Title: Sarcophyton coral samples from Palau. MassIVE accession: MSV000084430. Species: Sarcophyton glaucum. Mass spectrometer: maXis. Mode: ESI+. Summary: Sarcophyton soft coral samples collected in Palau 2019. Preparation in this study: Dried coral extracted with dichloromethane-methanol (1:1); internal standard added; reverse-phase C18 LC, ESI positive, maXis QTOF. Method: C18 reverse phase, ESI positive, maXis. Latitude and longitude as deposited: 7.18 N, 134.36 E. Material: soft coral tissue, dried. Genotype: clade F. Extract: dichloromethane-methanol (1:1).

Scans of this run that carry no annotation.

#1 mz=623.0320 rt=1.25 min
• 289.932	48
• 331.946	90
• 351.952	61
• 393.965	169
• 413.971	103
• 415.967	107
• 455.983	169
• 457.979	52
• 475.989	184
• 477.986	304
• 478.986	35
• 540.004	803
• 541.006	92
• 558.017	274
• 623.032	1000

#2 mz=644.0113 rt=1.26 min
• 226.941	34
• 283.075	35
• 323.187	78
• 325.205	1000
• 326.208	288
• 327.221	646
• 328.187	33
• 328.222	187
• 339.184	363
• 340.185	31
• 341.163	39
• 341.201	488
• 342.204	108
• 343.207	80
• 357.196	33
• 602.022	152
• 622.039	73
• 644.011	416

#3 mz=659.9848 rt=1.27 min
• 325.203	469
• 326.209	103
• 327.222	362
• 339.187	245
• 341.200	1000
• 342.202	237
• 343.178	213
• 343.212	314
• 355.180	662
• 355.216	159
• 356.183	229
• 357.153	91
• 357.196	386
• 358.198	248
• 359.213	516
• 361.224	155
• 371.174	72
• 602.025	97

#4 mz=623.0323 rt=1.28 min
• 269.924	37
• 289.933	60
• 331.946	108
• 351.952	77
• 353.947	38
• 393.964	192
• 413.971	116
• 415.967	108
• 455.983	172
• 457.980	56
• 475.991	174
• 477.986	321
• 540.004	811
• 541.008	97
• 558.016	276
• 623.031	1000

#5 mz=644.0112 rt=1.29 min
• 183.102	32
• 324.188	31
• 325.204	1000
• 326.206	144
• 327.219	700
• 328.227	186
• 339.183	272
• 340.190	78
• 341.165	60
• 341.199	374
• 342.204	136
• 343.217	54
• 345.236	35
• 465.302	30
• 528.463	33
• 602.025	148
• 622.036	40
• 644.010	345

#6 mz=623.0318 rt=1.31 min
• 269.925	44
• 289.933	60
• 290.917	35
• 331.946	103
• 351.952	77
• 393.964	201
• 413.972	115
• 415.967	117
• 455.984	157
• 457.979	45
• 475.990	181
• 477.987	332
• 478.982	37
• 540.004	838
• 541.007	95
• 558.014	284
• 623.032	1000

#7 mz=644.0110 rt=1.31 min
• 325.205	1000
• 326.206	183
• 327.221	764
• 328.219	163
• 337.164	42
• 339.185	276
• 340.183	59
• 341.165	122
• 341.199	478
• 343.180	43
• 343.217	109
• 345.234	45
• 357.197	39
• 582.010	41
• 602.027	135
• 603.021	36
• 622.038	47
• 644.007	334

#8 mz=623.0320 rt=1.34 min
• 289.931	58
• 290.917	39
• 331.946	97
• 351.952	65
• 353.947	39
• 393.965	190
• 413.971	115
• 415.967	105
• 455.984	172
• 457.981	50
• 475.991	186
• 477.986	343
• 540.004	846
• 541.007	99
• 558.015	281
• 623.032	1000

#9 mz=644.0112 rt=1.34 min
• 323.190	94
• 325.204	1000
• 326.210	167
• 327.219	654
• 328.222	275
• 329.157	30
• 331.205	42
• 339.184	160
• 340.187	59
• 341.169	107
• 341.199	336
• 342.203	116
• 343.215	78
• 357.196	52
• 518.001	41
• 602.016	177
• 644.010	263

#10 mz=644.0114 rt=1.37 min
• 236.911	37
• 309.171	43
• 323.186	56
• 325.204	1000
• 326.209	362
• 327.219	757
• 328.222	171
• 331.140	46
• 339.185	311
• 340.188	98
• 341.201	345
• 342.200	113
• 343.202	77
• 602.023	187
• 622.036	52
• 644.010	558

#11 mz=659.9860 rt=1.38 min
• 325.207	225
• 326.207	118
• 327.219	279
• 339.182	83
• 341.198	569
• 342.206	174
• 343.212	162
• 345.234	63
• 355.180	271
• 356.183	120
• 357.196	506
• 358.196	134
• 359.213	1000
• 360.214	268
• 425.138	43
• 434.825	43
• 602.016	45
• 622.028	81

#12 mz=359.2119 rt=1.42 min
• 119.063	18
• 143.065	14
• 145.043	15
• 145.082	21
• 147.094	11
• 157.079	12
• 159.099	21
• 175.128	10
• 188.106	10
• 195.104	10
• 197.076	10
• 201.115	11
• 225.151	13
• 242.112	11
• 247.926	12
• 331.182	14
• 357.192	44
• 359.211	1000

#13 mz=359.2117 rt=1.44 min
• 93.042	46
• 95.022	25
• 105.042	41
• 131.063	33
• 135.096	30
• 143.064	31
• 145.081	41
• 147.060	26
• 149.073	23
• 159.095	46
• 172.102	22
• 188.144	21
• 199.134	25
• 289.133	27
• 312.914	20
• 339.193	21
• 357.197	138
• 359.210	1000

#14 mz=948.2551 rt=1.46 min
• 323.192	49
• 325.205	543
• 326.206	166
• 327.220	1000
• 328.223	138
• 329.229	36
• 341.198	44
• 345.231	31
• 644.010	420
• 645.011	40

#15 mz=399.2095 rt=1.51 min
• 115.935	113
• 133.948	84
• 148.991	25
• 162.987	21
• 173.079	23
• 188.902	43
• 210.951	29
• 229.902	27
• 236.958	24
• 251.136	22
• 255.917	21
• 339.106	23
• 339.184	189
• 340.188	26
• 341.199	34
• 357.197	33
• 359.161	23
• 399.208	1000

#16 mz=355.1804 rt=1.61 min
• 95.023	102
• 105.046	51
• 121.039	55
• 124.062	57
• 143.064	59
• 145.077	66
• 169.066	59
• 176.879	59
• 228.923	60
• 277.930	51
• 337.168	97
• 339.184	92
• 355.179	1000

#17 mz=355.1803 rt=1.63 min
• 107.062	42
• 117.045	41
• 119.062	43
• 121.076	59
• 131.061	46
• 145.080	48
• 161.119	51
• 168.059	38
• 175.092	46
• 238.060	40
• 257.140	42
• 276.190	38
• 293.991	40
• 337.173	116
• 338.176	41
• 339.180	59
• 353.160	46
• 355.179	1000

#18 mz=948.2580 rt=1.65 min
• 323.195	32
• 325.204	736
• 326.210	225
• 327.181	31
• 327.221	1000
• 328.224	226
• 329.236	52
• 339.192	36
• 341.198	31
• 345.230	31
• 357.192	35
• 644.011	441
• 645.009	125

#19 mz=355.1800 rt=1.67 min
• 93.042	102
• 95.022	67
• 95.058	113
• 109.083	75
• 119.063	62
• 149.075	79
• 153.049	64
• 154.985	61
• 155.065	67
• 162.899	58
• 182.087	76
• 185.113	70
• 210.905	62
• 220.920	81
• 337.168	110
• 339.185	454
• 353.199	58
• 355.179	1000

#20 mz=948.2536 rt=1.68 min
• 325.204	511
• 326.209	126
• 327.220	1000
• 328.223	178
• 329.232	39
• 355.180	47
• 357.197	45
• 644.010	549
• 645.017	49

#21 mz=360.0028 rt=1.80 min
• 131.063	131
• 135.095	97
• 147.097	114
• 157.082	143
• 159.097	115
• 161.114	98
• 171.095	135
• 183.098	89
• 185.112	122
• 211.137	96
• 213.105	113
• 213.152	93
• 255.194	120
• 265.184	104
• 281.175	209
• 341.201	107
• 357.199	1000
• 358.200	480

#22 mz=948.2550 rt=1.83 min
• 323.189	43
• 325.204	494
• 326.209	85
• 327.220	1000
• 328.223	159
• 339.182	32
• 622.026	37
• 644.014	397
• 645.018	69

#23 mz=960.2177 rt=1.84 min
• 325.198	69
• 339.185	659
• 340.194	91
• 341.201	517
• 342.205	116
• 343.213	104
• 344.213	37
• 357.158	32
• 357.196	90
• 359.211	39
• 644.012	1000
• 645.009	144
• 646.008	46
• 802.933	33

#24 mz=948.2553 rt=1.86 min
• 226.939	33
• 323.189	39
• 325.205	575
• 326.208	118
• 327.220	1000
• 328.225	246
• 329.233	36
• 644.011	395
• 645.014	68

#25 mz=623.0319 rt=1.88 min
• 269.925	35
• 289.931	52
• 311.938	35
• 331.945	95
• 351.952	71
• 353.948	37
• 393.965	183
• 413.972	119
• 415.967	105
• 455.983	152
• 457.979	52
• 475.989	176
• 477.986	325
• 478.985	41
• 540.004	857
• 541.007	94
• 558.015	281
• 623.032	1000

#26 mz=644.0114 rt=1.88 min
• 325.205	980
• 326.206	271
• 327.220	1000
• 328.222	340
• 339.185	321
• 340.185	85
• 341.201	698
• 342.203	152
• 343.215	93
• 344.218	35
• 393.969	47
• 475.954	35
• 602.024	252
• 603.022	45
• 644.013	390

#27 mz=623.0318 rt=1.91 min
• 269.926	36
• 289.933	54
• 331.945	88
• 351.953	71
• 353.949	42
• 373.959	37
• 393.964	178
• 413.971	129
• 415.967	117
• 455.983	183
• 457.979	49
• 475.990	163
• 477.986	297
• 540.004	828
• 541.007	88
• 558.016	264
• 559.017	36
• 623.032	1000

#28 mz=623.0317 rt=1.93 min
• 269.926	41
• 289.933	59
• 331.945	110
• 351.951	71
• 353.948	40
• 373.957	40
• 393.964	184
• 413.972	118
• 415.967	120
• 455.983	154
• 457.979	56
• 475.989	192
• 477.986	325
• 478.982	44
• 540.004	865
• 541.006	92
• 558.015	291
• 623.032	1000

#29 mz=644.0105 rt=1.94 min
• 291.105	43
• 323.187	52
• 325.203	1000
• 326.207	281
• 327.220	823
• 328.224	227
• 337.167	48
• 339.184	349
• 341.202	488
• 342.205	96
• 343.214	60
• 344.217	53
• 357.192	59
• 475.070	42
• 582.024	119
• 602.019	155
• 622.024	75
• 644.010	555

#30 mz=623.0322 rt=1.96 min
• 269.927	37
• 289.932	60
• 290.916	41
• 331.945	104
• 333.942	38
• 351.952	76
• 353.946	45
• 393.965	172
• 413.972	124
• 415.968	116
• 455.984	168
• 457.980	54
• 475.990	170
• 477.986	321
• 540.005	817
• 541.006	93
• 558.016	275
• 623.032	1000

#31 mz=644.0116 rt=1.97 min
• 323.185	68
• 325.204	1000
• 326.209	270
• 327.221	752
• 328.224	172
• 329.163	38
• 329.233	62
• 339.183	326
• 340.184	87
• 341.200	419
• 342.203	184
• 343.214	80
• 355.183	51
• 393.968	40
• 466.972	41
• 602.023	151
• 603.032	64
• 644.010	350

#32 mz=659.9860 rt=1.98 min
• 325.206	766
• 326.203	128
• 327.217	172
• 328.232	89
• 337.165	89
• 339.183	172
• 340.187	147
• 341.200	1000
• 342.202	152
• 343.215	261
• 345.197	89
• 354.204	83
• 355.178	668
• 356.186	158
• 357.196	926
• 358.201	245
• 359.216	347
• 602.023	193

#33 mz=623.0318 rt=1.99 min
• 269.925	40
• 289.932	66
• 331.945	94
• 333.941	46
• 351.953	59
• 393.965	183
• 395.960	37
• 413.972	126
• 415.967	114
• 455.984	157
• 457.981	54
• 475.990	180
• 477.986	325
• 478.985	38
• 540.005	844
• 541.008	98
• 558.015	255
• 623.032	1000

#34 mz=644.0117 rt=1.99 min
• 194.919	45
• 323.187	68
• 325.158	37
• 325.204	688
• 326.209	197
• 327.221	1000
• 328.223	152
• 329.229	38
• 339.183	356
• 341.200	334
• 342.201	127
• 343.218	73
• 357.191	48
• 458.979	38
• 540.008	41
• 602.023	196
• 622.028	48
• 644.010	377

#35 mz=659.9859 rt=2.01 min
• 325.206	722
• 326.204	140
• 327.216	354
• 328.224	109
• 339.185	269
• 340.190	106
• 341.201	1000
• 342.203	221
• 342.901	82
• 343.177	199
• 343.213	416
• 355.180	378
• 356.182	127
• 357.196	639
• 358.202	130
• 359.211	269
• 360.215	78
• 622.035	104

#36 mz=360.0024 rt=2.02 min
• 97.037	170
• 119.063	286
• 135.057	151
• 142.057	148
• 147.094	184
• 159.091	222
• 161.081	191
• 163.056	168
• 171.097	285
• 175.094	255
• 177.070	228
• 183.101	217
• 188.904	161
• 211.131	186
• 214.902	172
• 343.179	215
• 357.195	889
• 358.199	1000

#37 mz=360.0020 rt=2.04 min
• 120.065	209
• 123.058	168
• 131.061	157
• 145.082	200
• 147.093	204
• 148.992	159
• 159.095	209
• 173.110	240
• 186.118	162
• 189.083	162
• 211.134	184
• 213.117	159
• 237.155	180
• 241.144	187
• 254.937	209
• 301.133	171
• 357.195	1000
• 358.196	916

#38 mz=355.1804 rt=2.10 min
• 91.027	71
• 115.030	75
• 119.060	87
• 131.062	70
• 151.054	71
• 163.092	63
• 202.939	60
• 222.919	58
• 254.935	56
• 285.978	59
• 292.950	59
• 296.896	64
• 301.992	61
• 353.170	93
• 355.180	1000

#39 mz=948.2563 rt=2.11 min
• 323.189	48
• 325.205	639
• 326.207	176
• 327.220	1000
• 328.223	311
• 329.219	38
• 345.225	35
• 622.041	34
• 644.012	420
• 645.024	58

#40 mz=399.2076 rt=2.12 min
• 115.935	85
• 133.947	98
• 153.070	25
• 156.881	23
• 173.083	23
• 186.948	23
• 188.904	22
• 242.100	23
• 262.913	29
• 309.941	39
• 311.936	24
• 339.184	259
• 340.187	25
• 341.193	75
• 355.946	35
• 356.182	33
• 393.975	25
• 399.208	1000

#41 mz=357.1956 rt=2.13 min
• 72.996	42
• 131.064	44
• 143.070	43
• 145.078	42
• 157.078	42
• 173.078	57
• 183.101	62
• 185.116	62
• 197.117	122
• 206.908	42
• 210.906	41
• 294.884	53
• 339.183	55
• 341.161	61
• 355.183	214
• 357.196	1000

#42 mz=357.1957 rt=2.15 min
• 84.930	63
• 95.059	104
• 119.064	67
• 131.061	62
• 133.080	107
• 159.099	92
• 160.905	66
• 161.116	99
• 171.099	75
• 197.114	59
• 211.130	55
• 213.029	58
• 213.113	95
• 220.111	78
• 355.178	634
• 357.196	1000

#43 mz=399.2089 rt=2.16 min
• 115.936	161
• 130.978	63
• 133.948	111
• 149.076	42
• 151.958	69
• 165.073	49
• 167.002	36
• 198.170	38
• 238.921	47
• 309.945	41
• 339.184	443
• 340.184	40
• 341.141	37
• 341.197	128
• 357.194	45
• 393.972	49
• 397.197	38
• 399.207	1000

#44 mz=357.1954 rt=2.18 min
• 69.039	57
• 105.045	80
• 119.062	62
• 123.017	54
• 124.089	62
• 145.081	102
• 169.080	62
• 171.097	76
• 181.088	89
• 193.086	62
• 208.951	64
• 211.098	54
• 299.200	62
• 355.180	398
• 357.194	1000

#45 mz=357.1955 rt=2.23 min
• 79.024	56
• 96.055	46
• 105.042	80
• 109.038	47
• 131.064	43
• 137.039	40
• 145.080	70
• 155.061	52
• 159.060	40
• 161.073	45
• 170.084	41
• 179.070	42
• 183.099	56
• 184.104	64
• 211.135	54
• 301.130	55
• 355.181	216
• 357.197	1000

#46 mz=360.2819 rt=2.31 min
• 93.043	770
• 95.060	441
• 107.060	689
• 119.063	667
• 121.078	848
• 124.088	493
• 131.063	1000
• 133.081	693
• 143.061	470
• 145.079	985
• 149.076	629
• 158.092	478
• 159.099	826
• 169.080	641
• 177.071	500
• 225.148	474
• 253.182	541
• 358.204	567

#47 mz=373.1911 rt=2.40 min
• 100.947	79
• 159.099	85
• 161.076	85
• 171.096	74
• 173.075	84
• 175.061	90
• 215.091	91
• 246.911	73
• 247.917	129
• 253.191	74
• 271.918	90
• 297.979	134
• 327.147	357
• 329.168	74
• 341.166	252
• 357.200	74
• 371.176	172
• 373.192	1000

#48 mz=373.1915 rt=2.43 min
• 118.956	92
• 131.062	73
• 159.061	201
• 163.051	94
• 173.075	106
• 183.099	66
• 209.115	59
• 214.902	63
• 247.919	135
• 295.157	63
• 297.176	61
• 301.166	70
• 327.147	165
• 329.163	99
• 341.157	138
• 355.942	88
• 371.177	243
• 373.192	1000

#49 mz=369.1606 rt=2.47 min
• 95.058	142
• 121.041	148
• 145.080	130
• 201.114	171
• 238.936	119
• 247.115	173
• 250.924	117
• 257.101	134
• 297.982	329
• 307.984	122
• 309.212	195
• 315.182	128
• 325.133	1000
• 327.182	133
• 327.217	211
• 339.149	156
• 367.196	151
• 369.159	835

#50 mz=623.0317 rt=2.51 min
• 289.932	52
• 290.918	36
• 331.945	99
• 351.951	73
• 393.964	158
• 395.959	38
• 413.971	113
• 415.967	119
• 455.984	145
• 457.980	55
• 475.990	170
• 477.986	304
• 478.984	40
• 540.003	829
• 541.006	81
• 558.015	264
• 623.031	1000

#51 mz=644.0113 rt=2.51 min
• 323.193	90
• 325.204	1000
• 326.209	192
• 327.219	548
• 328.222	82
• 339.182	252
• 340.185	71
• 341.165	115
• 341.200	408
• 342.204	147
• 343.210	123
• 344.218	53
• 372.919	40
• 388.096	38
• 393.955	40
• 602.018	206
• 622.018	51
• 644.012	451

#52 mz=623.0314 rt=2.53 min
• 125.968	36
• 289.932	58
• 331.945	102
• 351.952	71
• 353.949	39
• 373.959	35
• 393.964	179
• 413.971	119
• 415.967	107
• 455.982	160
• 457.979	56
• 475.990	198
• 477.986	307
• 540.004	822
• 541.007	87
• 558.015	275
• 623.032	1000

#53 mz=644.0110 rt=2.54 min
• 323.193	63
• 325.204	1000
• 326.212	151
• 327.219	854
• 328.225	148
• 329.231	57
• 339.185	399
• 340.185	125
• 341.198	624
• 342.204	139
• 343.215	146
• 344.216	80
• 345.239	72
• 582.020	56
• 602.024	321
• 603.026	89
• 622.034	74
• 644.010	692

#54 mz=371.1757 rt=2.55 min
• 58.929	159
• 98.956	101
• 100.947	132
• 105.044	116
• 119.059	98
• 133.077	93
• 247.921	222
• 248.960	100
• 297.982	165
• 307.983	143
• 313.931	108
• 325.131	386
• 326.132	112
• 331.945	119
• 355.940	174
• 369.161	521
• 369.194	164
• 371.178	1000

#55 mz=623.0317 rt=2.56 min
• 289.933	50
• 290.916	40
• 331.945	97
• 333.942	37
• 351.952	72
• 373.956	37
• 393.965	197
• 413.971	128
• 415.967	112
• 455.984	153
• 457.980	52
• 475.989	198
• 477.985	336
• 478.986	43
• 540.004	812
• 541.006	92
• 558.015	254
• 623.032	1000

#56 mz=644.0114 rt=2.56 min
• 291.112	69
• 325.207	1000
• 326.212	357
• 327.220	782
• 328.223	268
• 329.128	70
• 339.182	252
• 340.191	93
• 341.202	523
• 342.203	177
• 343.217	307
• 345.230	124
• 355.178	63
• 357.195	64
• 373.182	95
• 602.015	256
• 622.032	137
• 644.011	658

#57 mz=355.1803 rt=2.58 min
• 93.044	41
• 107.060	69
• 121.084	45
• 123.056	59
• 133.081	64
• 135.059	43
• 157.085	43
• 169.082	38
• 175.093	38
• 187.105	48
• 255.159	47
• 279.124	41
• 280.185	41
• 339.181	41
• 353.205	43
• 355.179	1000

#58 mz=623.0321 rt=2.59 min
• 269.924	46
• 289.932	55
• 290.917	39
• 331.945	97
• 351.952	67
• 353.947	39
• 393.965	173
• 395.959	37
• 413.971	113
• 415.967	107
• 455.983	167
• 457.980	53
• 475.989	182
• 477.986	322
• 540.004	839
• 541.006	90
• 558.015	258
• 623.032	1000

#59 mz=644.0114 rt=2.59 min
• 90.947	38
• 323.193	39
• 325.205	1000
• 326.209	256
• 327.220	464
• 328.224	115
• 339.184	173
• 340.186	54
• 341.199	487
• 342.160	39
• 342.201	95
• 343.211	98
• 345.229	44
• 357.199	73
• 359.209	39
• 602.024	164
• 622.018	49
• 644.007	500

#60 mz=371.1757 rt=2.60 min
• 120.953	157
• 138.964	138
• 217.109	122
• 229.905	189
• 246.969	127
• 247.917	333
• 254.910	121
• 269.925	121
• 290.929	121
• 297.980	164
• 313.127	117
• 325.134	384
• 328.220	118
• 331.943	113
• 355.175	206
• 369.160	178
• 369.201	302
• 371.173	1000

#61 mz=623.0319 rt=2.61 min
• 289.932	56
• 331.944	96
• 351.952	61
• 353.948	42
• 393.965	178
• 395.961	39
• 413.971	116
• 415.967	130
• 455.984	161
• 457.980	49
• 475.990	182
• 477.985	308
• 478.982	37
• 540.004	827
• 541.007	97
• 558.014	262
• 623.032	1000

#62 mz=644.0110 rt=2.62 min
• 226.935	44
• 281.093	43
• 323.191	75
• 325.205	1000
• 326.209	421
• 327.220	566
• 328.224	267
• 329.227	65
• 339.183	351
• 341.202	461
• 342.201	143
• 343.213	159
• 345.196	95
• 345.233	51
• 602.020	181
• 622.033	77
• 639.987	50
• 644.012	384

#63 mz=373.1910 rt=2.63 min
• 105.044	59
• 121.041	67
• 133.078	63
• 149.074	62
• 159.099	61
• 161.077	68
• 171.098	56
• 173.075	58
• 197.113	61
• 239.134	57
• 247.919	71
• 297.979	59
• 313.129	366
• 314.139	66
• 329.159	70
• 357.191	94
• 371.176	326
• 373.190	1000

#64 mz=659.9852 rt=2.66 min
• 325.203	433
• 326.204	73
• 327.221	233
• 339.184	597
• 340.186	162
• 341.199	1000
• 342.203	365
• 343.217	698
• 345.193	70
• 345.232	451
• 353.164	70
• 355.180	219
• 356.189	109
• 357.195	344
• 358.198	73
• 359.212	231
• 360.214	66
• 361.224	66

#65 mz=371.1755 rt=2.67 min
• 118.959	94
• 119.061	100
• 120.954	86
• 156.073	68
• 180.979	67
• 247.918	261
• 254.911	64
• 269.925	68
• 309.947	69
• 313.131	615
• 314.134	85
• 315.141	85
• 325.131	543
• 339.148	83
• 355.951	122
• 369.162	200
• 369.198	88
• 371.176	1000

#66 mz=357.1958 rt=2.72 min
• 95.058	51
• 105.044	44
• 119.065	55
• 143.062	44
• 145.079	71
• 149.073	31
• 159.062	34
• 183.093	30
• 197.114	30
• 211.131	34
• 223.136	41
• 253.180	33
• 265.130	41
• 299.156	32
• 315.187	49
• 339.180	41
• 355.179	281
• 357.196	1000

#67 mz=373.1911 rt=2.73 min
• 105.044	39
• 133.079	54
• 157.079	56
• 171.098	65
• 175.056	42
• 175.091	53
• 247.921	86
• 271.916	66
• 297.983	43
• 311.931	43
• 325.133	50
• 329.163	51
• 341.160	48
• 353.949	46
• 355.179	78
• 357.189	46
• 371.174	502
• 373.192	1000

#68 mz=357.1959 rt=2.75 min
• 119.060	64
• 145.077	46
• 147.095	33
• 155.065	50
• 159.097	87
• 160.906	36
• 169.082	45
• 173.079	38
• 187.092	39
• 192.072	37
• 206.910	38
• 211.133	46
• 223.133	41
• 339.189	66
• 341.197	40
• 355.142	38
• 355.180	360
• 357.195	1000

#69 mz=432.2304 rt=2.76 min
• 128.052	29
• 135.022	29
• 151.046	30
• 195.039	28
• 208.079	509
• 209.086	44
• 227.051	35
• 313.197	28
• 325.206	37
• 326.134	28
• 339.186	49
• 343.183	28
• 347.169	35
• 371.142	31
• 373.191	53
• 389.195	30
• 429.294	35
• 432.231	1000

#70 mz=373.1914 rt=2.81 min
• 100.943	41
• 119.063	34
• 147.059	48
• 159.058	48
• 159.097	57
• 247.923	61
• 297.978	33
• 311.192	33
• 313.132	115
• 327.146	120
• 339.150	33
• 341.162	35
• 353.951	33
• 355.180	125
• 357.196	51
• 371.176	322
• 371.215	39
• 373.191	1000

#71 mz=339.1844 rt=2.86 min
• 81.040	48
• 95.059	44
• 105.044	90
• 109.075	64
• 119.063	70
• 121.040	45
• 121.079	67
• 123.058	64
• 130.054	45
• 135.061	47
• 145.079	51
• 155.068	47
• 157.083	71
• 167.061	49
• 170.091	48
• 196.080	43
• 197.114	44
• 339.184	1000

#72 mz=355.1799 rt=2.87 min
• 95.021	58
• 105.042	63
• 109.080	54
• 121.080	63
• 123.094	60
• 133.079	73
• 135.059	77
• 135.096	57
• 145.080	73
• 161.075	88
• 163.092	54
• 182.092	58
• 241.040	54
• 286.136	59
• 337.164	137
• 339.178	66
• 353.164	169
• 355.181	1000

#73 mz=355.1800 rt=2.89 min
• 107.025	62
• 109.038	68
• 119.062	74
• 133.079	114
• 149.078	61
• 157.080	120
• 159.098	97
• 161.076	70
• 189.107	72
• 220.915	60
• 285.137	59
• 293.093	56
• 297.142	63
• 313.184	91
• 337.173	70
• 339.187	145
• 353.163	131
• 355.180	1000

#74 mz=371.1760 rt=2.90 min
• 107.060	205
• 167.069	113
• 194.099	70
• 195.099	76
• 201.073	173
• 206.916	86
• 229.908	74
• 247.921	223
• 300.973	72
• 327.149	86
• 341.165	106
• 353.953	150
• 355.183	116
• 355.955	103
• 369.159	388
• 369.197	101
• 371.177	1000
